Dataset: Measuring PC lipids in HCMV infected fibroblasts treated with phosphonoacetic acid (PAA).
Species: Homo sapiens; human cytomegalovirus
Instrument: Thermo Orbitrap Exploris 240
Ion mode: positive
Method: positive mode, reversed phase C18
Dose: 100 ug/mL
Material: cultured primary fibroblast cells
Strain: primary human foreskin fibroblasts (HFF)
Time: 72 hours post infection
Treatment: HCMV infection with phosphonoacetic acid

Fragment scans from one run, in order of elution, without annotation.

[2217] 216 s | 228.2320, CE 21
mass/charge;rel. int.
78.059;6
101.044;6
202.089;10
228.232;100

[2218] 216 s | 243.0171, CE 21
mass/charge;rel. int.
62.628;91
66.419;77
108.319;100
124.562;92
143.533;92
193.057;92
203.601;77
204.863;82
222.721;77

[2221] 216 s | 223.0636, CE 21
mass/charge;rel. int.
149.024;3
164.921;1
203.085;6
207.033;3
223.064;100

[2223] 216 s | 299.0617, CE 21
mass/charge;rel. int.
62.026;10
143.105;10
147.133;10
150.095;10
178.043;10
203.086;52
249.802;10
281.051;33
283.049;14
299.062;100

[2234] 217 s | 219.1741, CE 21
mass/charge;rel. int.
105.110;4
177.091;4
177.987;4
203.086;20
219.174;100

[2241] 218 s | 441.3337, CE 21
mass/charge;rel. int.
51.053;6
60.046;5
147.016;6
203.085;38
253.105;8
441.334;100

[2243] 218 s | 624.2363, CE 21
mass/charge;rel. int.
202.066;54
203.933;27
221.084;69
228.267;24
239.096;33
274.944;26
275.081;26
281.052;27
295.103;46
624.236;100

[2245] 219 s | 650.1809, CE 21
mass/charge;rel. int.
152.818;59
165.807;57
222.891;71
283.045;53
316.101;61
370.282;55
421.802;60
452.983;100
519.267;61

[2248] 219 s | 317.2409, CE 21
mass/charge;rel. int.
102.128;100
115.993;51
179.024;54
223.847;65
260.065;59
299.161;99

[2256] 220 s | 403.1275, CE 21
mass/charge;rel. int.
110.007;9
203.086;74
235.915;10
262.730;10
262.970;13
276.986;100
307.837;10
403.127;48

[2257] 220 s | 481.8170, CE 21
mass/charge;rel. int.
86.047;59
127.171;74
143.185;80
145.898;71
184.074;100
202.036;74

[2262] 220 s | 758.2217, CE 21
mass/charge;rel. int.
126.890;3
137.161;3
149.045;9
221.084;8
225.043;5
239.095;7
281.051;17
299.062;27
341.018;8
355.070;9
359.028;13
415.037;14
429.089;13
453.306;2
503.107;7
520.106;3
571.471;3
693.164;3
758.221;100

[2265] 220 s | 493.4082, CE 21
mass/charge;rel. int.
81.063;6
102.128;19
107.953;9
131.011;6
158.117;7
184.073;100

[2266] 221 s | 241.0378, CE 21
mass/charge;rel. int.
62.885;29
102.128;100
103.131;27
113.944;30
116.930;26
190.134;25
195.139;29
196.852;26
227.023;39
241.038;32

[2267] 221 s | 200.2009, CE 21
mass/charge;rel. int.
52.047;2
81.951;2
140.143;27
173.793;2
200.201;100

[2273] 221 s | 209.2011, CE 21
mass/charge;rel. int.
68.921;2
209.201;100

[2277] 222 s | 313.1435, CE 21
mass/charge;rel. int.
80.093;9
105.002;11
136.873;10
156.838;10
281.051;43
283.031;10
286.289;10
297.046;11
299.061;100

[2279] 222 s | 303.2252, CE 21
mass/charge;rel. int.
102.128;96
104.909;83
188.977;100
236.240;94
258.719;86
273.915;82

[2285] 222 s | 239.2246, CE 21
mass/charge;rel. int.
82.074;12
102.128;100
133.086;14
225.043;18

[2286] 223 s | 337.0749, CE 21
mass/charge;rel. int.
56.925;15
61.095;13
68.387;14
79.474;15
90.837;16
92.310;16
106.374;14
128.360;14
203.086;32
337.075;100

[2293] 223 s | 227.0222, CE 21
mass/charge;rel. int.
102.128;61
104.026;35
126.057;34
191.179;47
202.008;34
215.040;100
222.128;36

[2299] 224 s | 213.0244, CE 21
mass/charge;rel. int.
63.970;10
104.093;12
109.008;12
183.014;22
201.025;100
203.085;64

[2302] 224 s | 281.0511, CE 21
mass/charge;rel. int.
53.064;6
82.945;8
91.101;7
109.864;7
151.813;6
176.220;7
253.238;7
281.051;100

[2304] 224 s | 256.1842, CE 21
mass/charge;rel. int.
194.009;13
256.184;100

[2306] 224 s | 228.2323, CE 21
mass/charge;rel. int.
52.063;5
53.081;5
67.087;5
184.222;5
202.066;11
203.085;43
228.232;100

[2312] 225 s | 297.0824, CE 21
mass/charge;rel. int.
67.098;4
110.074;4
208.189;5
225.143;4
265.295;4
281.051;100
283.031;10
297.082;64

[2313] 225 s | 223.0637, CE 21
mass/charge;rel. int.
58.973;1
149.023;4
164.920;2
203.086;11
207.031;8
207.072;2
209.012;3
223.064;100

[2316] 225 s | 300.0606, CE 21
mass/charge;rel. int.
69.046;12
92.103;12
175.978;15
194.010;27
282.050;17
282.280;100
287.027;12
300.064;36

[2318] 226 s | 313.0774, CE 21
mass/charge;rel. int.
105.020;7
141.038;8
203.086;47
281.051;23
297.047;12
299.062;100

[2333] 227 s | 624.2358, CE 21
mass/charge;rel. int.
77.955;35
221.084;80
233.065;30
330.828;34
624.236;100

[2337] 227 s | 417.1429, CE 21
mass/charge;rel. int.
51.004;7
99.043;6
125.145;6
135.167;7
253.134;6
276.986;20
291.002;100
309.012;9
313.178;7
396.391;8
399.206;8
417.143;33

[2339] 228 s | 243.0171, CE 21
mass/charge;rel. int.
57.839;30
112.404;26
114.363;27
124.249;31
203.085;100
213.706;28
216.415;25

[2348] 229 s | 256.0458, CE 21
mass/charge;rel. int.
102.091;19
194.010;55
256.046;100

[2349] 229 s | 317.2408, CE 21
mass/charge;rel. int.
102.128;100
149.820;51
239.872;51
299.162;77

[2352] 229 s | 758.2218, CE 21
mass/charge;rel. int.
91.870;3
98.996;2
133.168;3
148.010;2
149.045;8
221.084;7
225.043;3
239.095;6
281.051;18
295.103;3
299.062;26
341.018;9
344.976;5
355.070;15
359.028;13
415.036;13
429.089;13
503.108;13
725.296;2
758.221;100

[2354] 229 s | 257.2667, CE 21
mass/charge;rel. int.
229.988;1
257.267;100

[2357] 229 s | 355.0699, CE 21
mass/charge;rel. int.
57.988;7
73.047;10
177.114;7
192.061;7
203.085;46
266.207;8
355.070;100

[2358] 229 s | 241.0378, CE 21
mass/charge;rel. int.
102.128;57
191.180;28
203.085;100
241.038;18

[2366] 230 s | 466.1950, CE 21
mass/charge;rel. int.
65.960;15
80.948;16
94.937;20
176.064;14
203.085;100
337.281;14
343.379;15

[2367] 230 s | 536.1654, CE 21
mass/charge;rel. int.
69.031;16
96.858;17
99.891;20
192.207;18
203.086;100
281.052;23
299.061;20
484.704;18
536.165;46
